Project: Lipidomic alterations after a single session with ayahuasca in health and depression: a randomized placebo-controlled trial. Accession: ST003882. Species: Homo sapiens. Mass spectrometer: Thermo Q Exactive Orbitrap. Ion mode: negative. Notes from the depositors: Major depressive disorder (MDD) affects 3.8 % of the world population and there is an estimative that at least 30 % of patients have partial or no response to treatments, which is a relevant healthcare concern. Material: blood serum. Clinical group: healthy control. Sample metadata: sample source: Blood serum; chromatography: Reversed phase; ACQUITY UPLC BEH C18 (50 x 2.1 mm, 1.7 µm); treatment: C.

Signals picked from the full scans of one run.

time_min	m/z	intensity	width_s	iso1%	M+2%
2.69	265.148	8.0e4	77	-	-
2.70	572.805	1.5e5	72	40	-
2.71	357.192	6.2e4	69	-	-
2.73	146.961	8.7e4	5	-	-
2.73	125.900	8.6e4	4	-	-
2.73	543.284	8.0e4	27	-	-
2.73	243.160	7.5e4	76	-	-
2.74	146.972	1.1e5	10	-	-
2.74	508.813	1.1e5	49	-	-
2.74	537.346	8.1e4	12	-	-
2.74	547.261	8.1e4	40	-	-
2.76	205.160	3.3e5	6	17	-
2.76	512.838	1.4e5	44	-	-
2.76	435.861	1.3e5	70	-	-
2.78	140.972	1.3e5	8	-	-
2.79	217.108	7.2e4	83	-	-
2.79	127.076	6.5e4	81	-	-
2.80	146.972	9.8e4	6	-	-
2.80	290.883	7.3e4	60	-	-
2.82	452.873	8.0e4	73	-	-
2.84	123.056	6.4e4	82	-	-
2.84	430.861	6.3e4	16	-	-
2.85	117.019	6.2e4	68	-	-
2.85	213.113	6.2e4	47	-	-
2.86	434.861	4.1e5	81	-	-
2.86	352.857	8.1e4	49	-	-
2.86	489.248	7.1e4	44	-	-
2.89	129.019	8.4e4	67	-	-
2.89	387.202	6.8e4	53	-	-
2.89	343.176	6.4e4	24	-	-
2.90	140.973	1.3e5	22	-	-
2.91	175.097	7.6e4	91	-	-
2.91	445.244	6.2e4	12	-	-
2.94	312.899	2.6e5	150	-	-
2.95	283.192	6.0e4	80	-	-
2.96	125.900	8.8e4	13	-	-
2.96	165.019	6.5e4	61	-	-
2.96	339.290	6.1e4	36	-	-
2.97	475.853	6.4e4	9	-	-
2.99	361.236	2.3e5	7	26	-
2.99	375.221	2.0e5	7	27	-
3.00	654.808	8.4e4	73	-	-
3.02	125.900	9.2e4	17	-	-
3.02	474.908	6.6e4	23	-	-
3.02	345.155	6.0e4	71	-	-
3.03	311.902	3.7e5	148	-	-
3.05	173.045	7.5e4	83	-	-
3.05	122.025	6.7e4	65	-	-
3.05	431.835	6.2e4	39	-	-
3.06	293.891	3.3e5	158	-	-
3.06	141.011	2.8e5	32	-	-
3.06	393.904	2.0e5	99	-	-
3.06	172.950	7.5e4	48	-	-
3.06	131.035	6.1e4	73	-	-
3.07	274.879	7.5e4	75	-	-
3.07	355.011	6.5e4	62	-	-
3.08	278.001	2.8e5	207	-	-
3.08	350.850	8.3e4	46	-	-
3.12	294.888	2.2e5	96	-	-
3.12	141.062	1.2e5	9	-	-
3.13	337.143	1.3e5	7	-	-
3.13	125.900	9.6e4	10	-	-
3.15	348.876	1.9e5	102	26	-
3.15	146.960	1.2e5	18	-	-
3.15	448.846	8.5e4	82	-	-
3.16	347.171	1.7e5	7	-	-
3.16	329.249	1.4e5	10	-	-
3.18	146.972	1.2e5	6	-	-
3.18	231.943	6.7e4	7	-	-
3.18	389.182	6.2e4	10	-	-
3.20	358.952	7.3e4	13	-	-
3.22	385.970	1.4e5	126	-	-
3.22	276.931	1.1e5	14	-	-
3.22	216.984	8.2e4	18	-	-
3.23	154.015	6.9e4	41	-	-
3.23	147.013	6.3e4	90	-	-
3.25	146.972	1.0e5	6	-	-
3.25	550.840	7.9e4	36	-	-
3.25	254.907	6.8e4	11	-	-
3.26	194.956	2.3e5	47	-	-
3.26	216.916	1.5e5	13	-	-
3.26	348.275	1.0e5	26	-	-
3.26	500.278	7.0e4	4	-	-
3.26	172.106	6.2e4	7	-	-
3.27	284.990	4.0e5	56	-	-
3.27	434.932	1.3e5	20	-	-
3.27	248.080	9.2e4	22	-	-
3.27	452.874	6.8e4	8	-	-
3.27	249.150	6.6e4	30	-	-
3.28	141.061	1.3e5	44	-	-
3.30	216.989	1.7e5	12	-	-
3.30	270.899	1.4e5	64	-	-
3.30	203.983	1.3e5	32	-	-
3.30	194.928	1.0e5	22	-	-
3.30	367.886	7.0e4	39	-	-
3.31	490.873	1.1e5	22	-	-
3.31	211.931	8.0e4	72	-	-
3.31	431.229	6.4e4	48	-	-
3.31	285.207	6.1e4	33	-	-
3.32	125.900	1.3e5	21	-	-
3.32	510.918	6.7e4	10	-	-
3.32	252.970	6.4e4	6	-	-
3.33	390.914	2.0e5	50	-	-
3.33	408.870	1.7e5	34	-	-
3.33	216.920	1.7e5	14	-	-
3.33	302.999	1.3e5	37	-	-
3.33	396.982	1.3e5	38	-	-
3.33	470.885	8.1e4	47	-	-
3.33	127.996	6.5e4	8	-	-
3.33	229.108	6.1e4	37	-	-
3.34	217.012	3.5e5	44	-	-
3.34	314.980	2.0e5	43	-	-
3.34	412.895	1.9e5	28	-	-
3.34	538.998	1.9e5	35	-	-
3.34	331.176	6.4e4	34	-	-
3.34	220.011	6.1e4	7	-	-
3.36	289.909	1.4e5	99	-	-
3.36	378.985	1.2e5	21	-	-
3.36	347.878	1.1e5	128	-	-
3.36	161.046	8.6e4	16	-	-
3.36	229.144	7.6e4	33	-	-
3.36	139.023	6.8e4	21	-	-
3.36	368.903	6.7e4	10	-	-
3.37	159.015	9.7e4	18	-	-
3.37	217.020	9.2e4	15	-	-
3.37	227.129	7.4e4	18	-	-
3.37	184.010	6.9e4	17	-	-
3.38	394.981	3.1e5	19	-	-
3.38	365.031	2.6e5	19	25	-
3.38	295.920	2.6e5	84	-	-
3.38	476.985	2.6e5	17	28	-
3.38	267.233	1.3e5	7	-	-
3.38	412.950	1.1e5	27	-	-
3.38	219.999	1.0e5	20	-	-
3.38	279.039	7.0e4	13	-	-
3.38	299.186	6.6e4	7	-	-
3.38	272.923	6.6e4	27	-	-
3.39	379.004	3.0e5	14	-	-
3.39	343.037	3.0e5	15	38	35
3.39	360.977	2.6e5	37	-	-
3.39	517.004	2.1e5	15	-	-
3.39	271.926	9.3e4	22	-	-
3.39	547.261	8.1e4	10	-	-
3.39	238.996	8.0e4	34	-	-
3.39	425.040	7.2e4	8	-	-
3.39	188.972	7.2e4	46	-	-
3.39	501.027	6.5e4	9	-	-
3.40	315.927	3.8e5	155	-	-
3.40	307.993	2.3e5	147	-	-
3.40	224.993	1.9e5	22	-	-
3.40	216.989	1.8e5	25	-	-
3.40	392.893	1.1e5	15	-	-
3.40	259.155	9.0e4	8	-	-
3.40	286.951	7.8e4	20	-	-
3.40	212.928	7.1e4	25	-	-
3.40	274.880	6.4e4	15	-	-
3.40	137.061	6.2e4	8	-	-
3.42	336.952	2.2e5	22	-	-
3.42	209.934	2.1e5	160	-	-
3.42	203.991	2.0e5	32	-	-
3.42	176.981	1.7e5	26	-	-
3.42	330.947	1.7e5	34	-	-
3.42	290.906	1.1e5	90	-	-
3.42	523.021	9.8e4	12	-	-
3.42	178.978	9.5e4	27	-	-
3.42	140.973	9.3e4	8	-	-
3.42	206.980	8.7e4	28	-	-
3.42	172.950	6.2e4	7	-	-
3.43	441.018	3.5e5	15	29	-
3.43	287.911	3.3e5	148	-	-
3.43	400.998	2.3e5	23	-	-
3.43	344.999	2.2e5	16	-	-
3.43	269.013	2.1e5	18	-	-
3.43	217.017	1.7e5	54	-	-
3.43	614.984	1.2e5	20	-	-
3.43	418.954	1.1e5	9	-	-
3.43	414.873	9.3e4	36	-	-
3.43	315.916	8.7e4	21	-	-
3.43	395.983	8.3e4	18	-	-
3.43	478.984	7.7e4	16	-	-
3.43	452.294	7.4e4	18	-	-
3.43	354.908	7.4e4	15	-	-
3.43	416.973	6.9e4	9	-	-
3.43	450.881	6.6e4	18	-	-
3.44	318.995	2.8e5	23	-	-
3.44	380.005	1.1e5	11	-	-
3.44	547.863	9.6e4	73	-	-
3.44	201.101	8.1e4	18	-	-
3.44	225.149	7.2e4	35	-	-
3.44	127.897	7.1e4	16	-	-
3.44	215.165	7.0e4	15	-	-
3.45	532.981	2.0e5	23	-	-
3.45	189.007	1.6e5	20	-	-
3.45	428.915	1.2e5	24	-	-
3.45	309.032	1.1e5	14	-	-
3.45	510.918	7.5e4	10	-	-
3.45	476.278	6.9e4	7	-	-
3.45	316.912	6.6e4	22	-	-
3.45	136.936	6.6e4	15	-	-
3.45	303.145	6.3e4	18	-	-
3.45	283.191	6.3e4	7	-	-
3.47	375.996	3.1e5	29	-	-
3.47	314.916	3.0e5	22	-	-
3.47	330.893	2.4e5	45	-	-
3.48	373.897	2.7e5	123	-	-
3.48	141.012	2.5e5	42	-	-
3.48	361.011	2.4e5	19	-	-
3.48	217.088	1.9e5	28	-	-
3.48	157.036	1.5e5	13	-	-
3.48	222.976	1.2e5	16	-	-
3.48	442.980	1.1e5	24	-	-
3.48	221.999	1.1e5	24	-	-
3.48	345.155	9.5e4	4	-	-
3.48	599.006	8.7e4	12	-	-
3.48	194.982	8.1e4	29	-	-
3.48	274.962	8.0e4	45	-	-
3.48	189.979	6.9e4	27	-	-
3.48	122.025	6.8e4	7	-	-
3.48	169.017	6.7e4	12	-	-
3.49	217.020	9.8e4	30	-	-
3.49	401.218	8.0e4	47	-	-
3.49	568.948	7.7e4	33	-	-
3.49	188.005	7.0e4	25	-	-
3.49	172.106	6.7e4	12	-	-
3.50	334.897	2.7e5	152	-	-
3.50	442.867	1.5e5	109	-	-
3.50	468.837	9.1e4	38	-	-
3.50	354.925	8.2e4	15	-	-
3.50	156.951	7.4e4	43	-	-
3.52	336.894	1.3e5	72	-	-
3.53	402.000	7.1e4	15	-	-
3.53	282.252	7.1e4	13	-	-
3.53	167.071	6.6e4	14	-	-
3.54	448.846	7.8e4	64	-	-
3.54	173.045	7.4e4	26	-	-
3.54	375.166	6.5e4	27	-	-
3.55	174.992	2.2e5	46	-	-
3.55	201.035	1.2e5	4	-	-
3.55	472.917	9.3e4	28	-	-
3.55	467.286	8.1e4	35	-	-
3.55	178.951	6.7e4	18	-	-
3.55	142.910	6.0e4	7	-	-
3.56	283.155	6.1e4	7	-	-
3.56	351.221	6.0e4	26	-	-
3.58	451.875	1.2e5	61	-	-
3.58	146.972	9.9e4	6	-	-
3.58	356.977	8.9e4	24	-	-
3.58	315.935	7.9e4	10	-	-
3.58	257.946	6.8e4	11	-	-
3.58	376.891	6.6e4	11	-	-
3.58	197.020	6.1e4	6	-	-
3.59	264.946	2.1e5	48	-	-
3.59	467.312	2.0e5	7	-	-
3.59	237.950	1.1e5	123	-	-
3.59	217.108	6.5e4	12	-	-
3.60	256.919	1.5e5	136	-	-
3.60	127.997	7.2e4	15	-	-
3.61	190.895	1.5e5	77	-	-
3.61	433.955	1.3e5	50	-	-
3.61	125.900	1.0e5	9	-	-
3.62	127.076	6.8e4	7	-	-
3.64	378.059	6.8e4	5	-	-
3.65	201.035	9.6e4	7	-	-
3.65	157.994	6.8e4	46	-	-
3.66	305.249	2.0e5	5	-	-
3.66	817.579	7.3e4	7	-	-
3.66	387.203	6.0e4	4	-	-
3.69	366.886	3.1e5	144	-	-
3.69	328.959	2.6e5	207	-	-
3.69	141.012	2.2e5	26	-	-
3.69	240.945	6.0e4	25	-	-
3.69	534.821	6.0e4	13	-	-
3.70	467.286	7.7e4	7	-	-
3.70	165.041	7.0e4	20	-	-
3.70	303.181	6.4e4	7	-	-
3.70	227.092	6.2e4	4	-	-
3.71	146.972	9.4e4	8	-	-
3.71	406.936	8.2e4	86	-	-
3.71	357.192	7.2e4	17	-	-
3.71	358.951	6.7e4	14	-	-
3.71	230.934	6.5e4	7	-	-
3.71	136.016	6.1e4	9	-	-
3.72	469.885	2.7e5	103	-	-
3.72	217.087	1.4e5	18	-	-
3.72	537.347	1.2e5	7	-	-
3.72	223.798	1.1e5	47	-	-
3.72	331.176	7.3e4	12	-	-
3.74	457.998	6.5e4	9	-	-
3.75	146.972	1.0e5	4	-	-
3.75	171.066	6.9e4	13	-	-
3.76	216.918	1.4e5	25	-	-
3.77	543.298	2.8e5	6	34	-
3.77	213.113	6.0e4	49	-	-
3.78	141.011	2.4e5	16	-	-
3.78	125.900	1.1e5	8	-	-
3.78	286.951	6.3e4	15	-	-
3.80	318.037	7.0e4	15	-	-
3.81	221.800	7.8e4	39	-	-
3.81	235.921	7.1e4	24	-	-
3.83	352.857	7.5e4	17	-	-
3.85	141.063	1.1e5	11	-	-
3.85	142.910	7.0e4	26	-	-
3.85	426.853	6.0e4	21	-	-
3.86	216.989	1.2e5	30	-	-
3.86	364.928	1.1e5	91	-	-
3.86	231.087	6.4e4	13	-	-
3.87	332.884	8.5e4	40	-	-
3.87	345.155	8.0e4	18	-	-
3.87	253.144	6.0e4	8	-	-
3.88	365.889	1.3e5	105	-	-
3.88	146.972	8.4e4	6	-	-
3.88	335.896	6.4e4	31	-	-
3.90	255.124	9.1e4	17	-	-
3.91	136.863	7.2e4	24	-	-
3.91	217.091	7.0e4	4	-	-
3.92	283.192	6.9e4	7	-	-
3.92	146.918	6.3e4	110	-	-
3.92	173.045	6.0e4	5	-	-
3.93	415.234	7.1e4	45	-	-
3.93	387.202	6.9e4	15	-	-
3.93	171.066	6.0e4	8	-	-
3.94	412.874	1.3e5	86	-	-
3.94	234.929	9.5e4	133	-	-
3.94	216.986	6.7e4	10	-	-
3.96	236.953	1.5e5	112	-	-
3.96	194.982	7.0e4	7	-	-
3.96	289.129	6.2e4	4	-	-
3.97	268.901	2.7e5	133	-	-
3.97	141.011	2.4e5	18	-	-
3.97	413.222	1.5e5	8	-	-
3.97	146.960	1.1e5	4	-	-
3.97	125.900	1.0e5	17	-	-
3.97	139.023	7.6e4	46	-	-
3.97	215.165	6.1e4	43	-	-
3.98	169.017	8.3e4	23	-	-
3.98	256.958	7.6e4	89	-	-
3.98	330.902	6.3e4	58	-	-
3.99	351.221	3.9e5	7	19	-
3.99	337.236	3.3e5	8	21	-
3.99	467.312	1.9e5	9	-	-
3.99	212.928	7.2e4	21	-	-
3.99	303.145	6.6e4	4	-	-
3.99	194.940	6.5e4	44	-	-
3.99	403.197	6.1e4	12	-	-
4.01	361.187	6.7e4	38	-	-
4.02	130.992	1.3e5	111	-	-
4.02	424.856	1.1e5	55	-	-
4.02	512.838	1.0e5	46	-	-
4.02	225.113	8.3e4	17	-	-
4.03	376.891	9.0e4	58	-	-
4.03	358.951	6.5e4	23	-	-
4.03	249.150	6.0e4	9	-	-
4.04	216.920	9.2e4	10	-	-
4.05	125.043	9.4e4	120	-	-
4.05	436.858	8.7e4	4	-	-
4.05	140.974	7.6e4	10	-	-
4.05	117.056	7.4e4	46	-	-
4.07	274.880	7.4e4	30	-	-
4.07	172.106	6.6e4	71	-	-
4.08	167.071	6.8e4	9	-	-
4.08	122.025	6.7e4	9	-	-
4.08	283.191	6.6e4	21	-	-
4.08	165.019	6.5e4	17	-	-
4.08	131.035	6.2e4	24	-	-
4.09	146.971	1.1e5	20	-	-
4.09	171.066	6.8e4	6	-	-
4.09	197.118	6.0e4	16	-	-
4.10	113.061	8.5e4	43	-	-
4.10	229.045	6.9e4	49	-	-
4.10	418.967	6.7e4	18	-	-
4.10	139.077	6.5e4	21	-	-
4.12	125.900	1.1e5	17	-	-
4.12	293.945	7.3e4	30	-	-
4.12	367.886	6.5e4	28	-	-
4.13	188.898	1.8e5	156	-	-
4.13	188.035	1.3e5	83	-	-
4.13	572.805	9.3e4	72	-	-
4.13	357.192	6.8e4	23	-	-
4.13	387.202	6.4e4	20	-	-
4.13	314.873	6.1e4	28	-	-
4.14	213.113	8.0e4	16	-	-
4.14	113.024	7.1e4	11	-	-
4.15	146.972	1.1e5	24	-	-
4.15	301.078	8.7e4	63	-	-
4.15	285.207	6.8e4	9	-	-
4.15	129.019	6.6e4	63	-	-
4.15	426.853	6.2e4	7	-	-
4.15	452.873	6.1e4	24	-	-
4.18	319.034	6.9e4	10	-	-
4.18	550.840	6.5e4	36	-	-
4.18	303.145	6.0e4	13	-	-
4.19	444.864	8.0e4	85	-	-
4.19	381.033	6.7e4	24	-	-
4.20	165.019	6.0e4	12	-	-
4.21	142.910	7.6e4	16	-	-
4.23	116.080	6.3e4	22	-	-
4.23	428.915	6.2e4	13	-	-
4.23	153.056	6.1e4	6	-	-
4.24	141.012	2.2e5	15	-	-
4.25	216.989	1.0e5	9	-	-
